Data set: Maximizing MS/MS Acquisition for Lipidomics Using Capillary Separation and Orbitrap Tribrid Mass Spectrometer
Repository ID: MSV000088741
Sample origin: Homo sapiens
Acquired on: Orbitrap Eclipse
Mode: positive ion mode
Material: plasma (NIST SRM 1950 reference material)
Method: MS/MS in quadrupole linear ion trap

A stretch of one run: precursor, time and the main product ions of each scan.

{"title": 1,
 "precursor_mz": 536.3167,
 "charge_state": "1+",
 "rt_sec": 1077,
 "ions": {"86.066": 4,"104.098": 100,"184.084": 10,"298.943": 14,"415.078": 4}}

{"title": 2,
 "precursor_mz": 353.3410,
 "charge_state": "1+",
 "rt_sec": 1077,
 "ions": {"54.956": 23,"57.030": 99,"69.054": 99,"71.020": 53,"81.025": 81,"83.005": 83,"85.061": 33,"95.065": 100,"97.100": 80,"99.094": 46,"100.064": 24,"111.132": 54,"121.092": 26,"123.121": 70,"163.118": 24,"297.153": 89,"317.300": 24,"335.181": 94}}

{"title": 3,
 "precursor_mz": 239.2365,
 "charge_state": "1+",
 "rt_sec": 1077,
 "ions": {"44.905": 43,"55.003": 31,"56.991": 65,"66.938": 26,"68.998": 35,"71.016": 46,"73.010": 30,"81.035": 45,"83.041": 24,"85.102": 38,"89.074": 31,"91.048": 56,"95.053": 52,"105.117": 35,"109.020": 33,"119.127": 20,"123.113": 38,"221.101": 100}}

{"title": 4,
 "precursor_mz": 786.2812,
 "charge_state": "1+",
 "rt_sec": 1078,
 "ions": {"81.014": 10,"83.008": 5,"95.129": 13,"97.121": 6,"109.099": 11,"127.096": 17,"137.154": 5,"140.136": 12,"154.035": 5,"168.104": 9,"182.140": 15,"184.065": 63,"186.077": 8,"206.113": 5,"208.131": 5,"220.157": 6,"290.296": 43,"308.247": 100}}

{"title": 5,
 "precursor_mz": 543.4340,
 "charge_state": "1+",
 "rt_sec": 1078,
 "ions": {"81.092": 5,"102.140": 5,"104.131": 4,"123.097": 24,"124.047": 19,"125.136": 6,"283.232": 4,"284.236": 12,"285.291": 11,"286.324": 5,"301.251": 4,"340.331": 30,"341.301": 95,"342.314": 100,"343.359": 84,"367.316": 4,"368.336": 4,"484.262": 4}}

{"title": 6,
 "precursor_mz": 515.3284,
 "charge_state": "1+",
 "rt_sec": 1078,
 "ions": {"104.088": 17,"159.032": 100,"227.094": 6,"265.219": 9,"313.298": 5,"381.374": 92,"459.220": 27,"483.434": 9}}

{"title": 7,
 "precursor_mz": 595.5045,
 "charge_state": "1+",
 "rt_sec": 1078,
 "ions": {"95.018": 4,"109.120": 4,"148.885": 4,"163.152": 3,"177.106": 3,"184.046": 12,"209.094": 3,"209.841": 5,"210.196": 100,"227.214": 24,"316.200": 5,"339.014": 4,"425.256": 4,"437.356": 5,"447.166": 3,"465.352": 8,"509.428": 4,"577.367": 15}}

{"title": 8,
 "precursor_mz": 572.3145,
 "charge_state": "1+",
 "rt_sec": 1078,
 "ions": {"66.991": 9,"85.052": 6,"95.033": 6,"113.047": 8,"184.059": 4,"299.183": 43,"313.246": 3,"425.364": 100}}

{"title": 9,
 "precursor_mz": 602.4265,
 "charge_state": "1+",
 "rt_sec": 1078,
 "ions": {"88.104": 100,"102.111": 11,"104.011": 5,"123.087": 4,"128.978": 5,"184.062": 9,"184.983": 22,"187.118": 6,"297.136": 5,"313.315": 4,"315.242": 14,"327.263": 20,"329.159": 5,"439.339": 53,"455.381": 32,"459.257": 5,"515.311": 4,"567.467": 9}}

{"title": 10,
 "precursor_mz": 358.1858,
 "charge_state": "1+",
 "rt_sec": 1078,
 "ions": {"54.941": 8,"57.009": 11,"72.971": 12,"80.938": 9,"85.120": 10,"90.935": 11,"95.046": 7,"98.975": 100,"100.051": 50,"121.072": 7,"123.103": 7,"164.944": 7,"177.115": 17,"177.972": 8,"270.042": 12,"303.110": 12,"340.854": 8,"341.310": 24}}

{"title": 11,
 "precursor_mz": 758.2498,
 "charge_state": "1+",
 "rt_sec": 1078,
 "ions": {"73.054": 5,"149.105": 10,"166.973": 7,"184.070": 100,"185.114": 14,"238.855": 5,"280.260": 11,"281.152": 22,"299.104": 27,"300.088": 16,"355.113": 9,"356.122": 9,"358.964": 14,"359.831": 10,"415.045": 8,"416.036": 7,"429.013": 6,"430.036": 5}}

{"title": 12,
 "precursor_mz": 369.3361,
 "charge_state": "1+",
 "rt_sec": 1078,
 "ions": {"57.051": 15,"72.948": 7,"81.040": 12,"83.104": 10,"91.127": 8,"95.086": 15,"102.058": 9,"109.094": 14,"111.098": 8,"149.028": 94,"166.979": 87,"257.107": 7,"281.056": 15,"299.012": 100,"312.345": 9,"313.283": 8,"327.082": 47,"351.257": 11}}

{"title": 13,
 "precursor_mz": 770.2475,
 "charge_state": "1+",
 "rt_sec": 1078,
 "ions": {"69.032": 29,"81.065": 43,"83.042": 13,"89.068": 12,"94.993": 22,"109.061": 22,"111.069": 18,"123.041": 36,"184.079": 100,"235.886": 15,"249.142": 18,"263.207": 19,"292.213": 28,"310.242": 66,"490.052": 29,"552.129": 14,"587.221": 20,"759.036": 18}}

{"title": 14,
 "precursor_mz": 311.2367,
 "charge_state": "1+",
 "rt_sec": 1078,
 "ions": {"57.010": 34,"68.966": 16,"71.062": 13,"73.030": 25,"83.017": 17,"85.098": 15,"90.971": 21,"95.076": 20,"97.072": 24,"109.069": 16,"111.052": 11,"123.052": 11,"221.078": 75,"224.988": 43,"227.114": 15,"239.067": 100,"255.137": 16,"293.099": 18}}

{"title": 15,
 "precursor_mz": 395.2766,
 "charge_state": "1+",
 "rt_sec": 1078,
 "ions": {"56.937": 29,"71.084": 13,"81.064": 26,"83.041": 14,"85.070": 14,"95.019": 23,"97.032": 19,"109.127": 17,"113.026": 13,"121.139": 20,"123.005": 15,"135.109": 16,"151.130": 13,"283.164": 21,"335.122": 16,"339.257": 100,"362.219": 20,"377.230": 41}}

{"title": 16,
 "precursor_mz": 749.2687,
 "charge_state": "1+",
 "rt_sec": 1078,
 "ions": {"95.116": 11,"97.046": 6,"98.024": 6,"122.993": 5,"127.102": 9,"139.952": 9,"153.989": 7,"182.216": 6,"184.172": 21,"197.044": 6,"210.096": 9,"226.099": 5,"252.176": 68,"253.223": 100,"254.126": 15,"270.233": 11,"386.275": 5,"631.399": 9}}

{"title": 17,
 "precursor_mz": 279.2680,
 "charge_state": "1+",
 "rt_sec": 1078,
 "ions": {"81.112": 3,"87.077": 3,"95.080": 4,"121.148": 3,"149.024": 100}}

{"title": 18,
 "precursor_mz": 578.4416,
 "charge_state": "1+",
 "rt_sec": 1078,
 "ions": {"81.040": 5,"102.088": 9,"121.026": 6,"123.129": 20,"183.154": 21,"183.917": 9,"202.003": 5,"216.088": 3,"284.903": 5,"307.177": 7,"335.058": 3,"364.401": 100,"534.545": 4,"560.522": 3}}

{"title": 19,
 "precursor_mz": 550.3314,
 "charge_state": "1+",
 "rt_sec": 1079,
 "ions": {"104.122": 6,"221.089": 4,"239.111": 5,"240.033": 3,"314.356": 35,"315.301": 100,"492.307": 9}}

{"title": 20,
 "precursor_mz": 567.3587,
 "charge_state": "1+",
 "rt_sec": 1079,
 "ions": {"104.106": 8,"184.105": 7,"314.312": 38,"315.303": 100,"515.437": 6,"551.324": 68}}

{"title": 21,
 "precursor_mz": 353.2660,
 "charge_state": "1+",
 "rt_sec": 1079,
 "ions": {"56.941": 100,"68.953": 85,"71.046": 47,"81.058": 61,"85.116": 34,"95.113": 72,"97.038": 61,"98.986": 78,"99.989": 44,"106.986": 30,"109.075": 67,"111.065": 37,"121.135": 27,"134.997": 28,"137.137": 28,"241.202": 32,"297.155": 84,"335.248": 63}}

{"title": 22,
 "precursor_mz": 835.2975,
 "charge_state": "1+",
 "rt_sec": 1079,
 "ions": {"81.002": 29,"83.008": 19,"95.017": 50,"96.947": 15,"109.119": 56,"121.038": 18,"123.025": 30,"151.085": 16,"168.074": 15,"183.953": 18,"184.966": 17,"241.291": 100,"282.162": 22,"299.152": 21,"354.872": 31,"356.267": 20,"523.490": 15,"652.739": 19}}

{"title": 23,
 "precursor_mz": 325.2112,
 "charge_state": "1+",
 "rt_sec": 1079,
 "ions": {"54.986": 43,"57.001": 100,"67.011": 25,"68.952": 65,"71.075": 68,"81.080": 55,"83.103": 87,"85.076": 49,"95.034": 61,"97.015": 50,"109.111": 57,"111.085": 49,"121.047": 26,"123.166": 35,"169.010": 27,"213.037": 28,"269.176": 100,"307.149": 58}}

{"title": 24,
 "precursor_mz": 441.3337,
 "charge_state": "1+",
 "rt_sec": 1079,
 "ions": {"57.007": 12,"69.027": 8,"81.072": 8,"95.095": 8,"99.010": 63,"109.022": 10,"121.024": 7,"159.081": 18,"181.064": 8,"233.168": 13,"265.249": 10,"325.243": 6,"329.108": 13,"341.383": 11,"352.117": 17,"381.334": 20,"385.234": 100,"423.297": 6}}

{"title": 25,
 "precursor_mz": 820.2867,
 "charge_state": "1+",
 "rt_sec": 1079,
 "ions": {"81.074": 61,"83.078": 100,"96.109": 75,"97.086": 57,"98.010": 77,"109.046": 93,"112.078": 38,"122.974": 60,"140.131": 34,"151.056": 37,"154.012": 53,"184.071": 65,"225.084": 73,"241.208": 52,"265.128": 36,"282.313": 58,"283.095": 60,"308.320": 74}}

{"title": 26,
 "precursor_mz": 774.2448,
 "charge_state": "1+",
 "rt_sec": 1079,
 "ions": {"97.073": 7,"138.064": 8,"184.024": 33,"217.225": 8,"234.209": 17,"235.237": 11,"239.064": 8,"252.278": 100,"278.216": 42,"314.171": 13,"382.655": 8,"424.852": 10,"508.893": 15,"541.004": 7,"576.955": 9,"604.050": 8,"713.947": 10,"756.182": 10}}

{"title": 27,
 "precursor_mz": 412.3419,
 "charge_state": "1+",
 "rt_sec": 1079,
 "ions": {"57.002": 6,"62.006": 4,"81.031": 10,"100.084": 3,"102.006": 6,"123.167": 27,"140.118": 10,"156.037": 12,"174.063": 82,"184.129": 17,"202.107": 41,"283.275": 42,"312.211": 100,"324.275": 12,"325.236": 8,"326.217": 4,"340.327": 40,"341.234": 13}}

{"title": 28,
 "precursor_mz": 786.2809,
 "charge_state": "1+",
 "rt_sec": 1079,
 "ions": {"81.087": 8,"84.099": 6,"98.017": 6,"109.088": 13,"140.130": 14,"166.125": 7,"168.105": 7,"169.156": 9,"182.173": 8,"184.030": 100,"185.033": 12,"186.054": 6,"209.153": 6,"265.232": 7,"290.249": 7,"291.308": 20,"308.249": 37,"309.230": 68}}

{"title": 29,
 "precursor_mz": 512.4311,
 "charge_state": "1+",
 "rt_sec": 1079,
 "ions": {"73.008": 4,"88.110": 4,"88.950": 3,"104.010": 10,"105.100": 4,"123.151": 11,"133.049": 2,"184.018": 3,"283.345": 2,"311.326": 6,"327.158": 3,"328.233": 3,"340.317": 30,"368.351": 44,"459.533": 4,"476.466": 2,"477.540": 3,"512.433": 100}}

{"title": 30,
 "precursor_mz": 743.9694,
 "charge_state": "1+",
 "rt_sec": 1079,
 "ions": {"82.986": 12,"154.095": 16,"168.216": 12,"182.089": 11,"205.233": 13,"238.278": 29,"248.228": 10,"266.207": 100,"412.799": 16,"427.790": 13,"428.967": 18,"454.737": 29,"469.723": 13,"470.060": 12,"496.968": 30,"511.738": 52,"538.966": 88,"620.880": 38}}
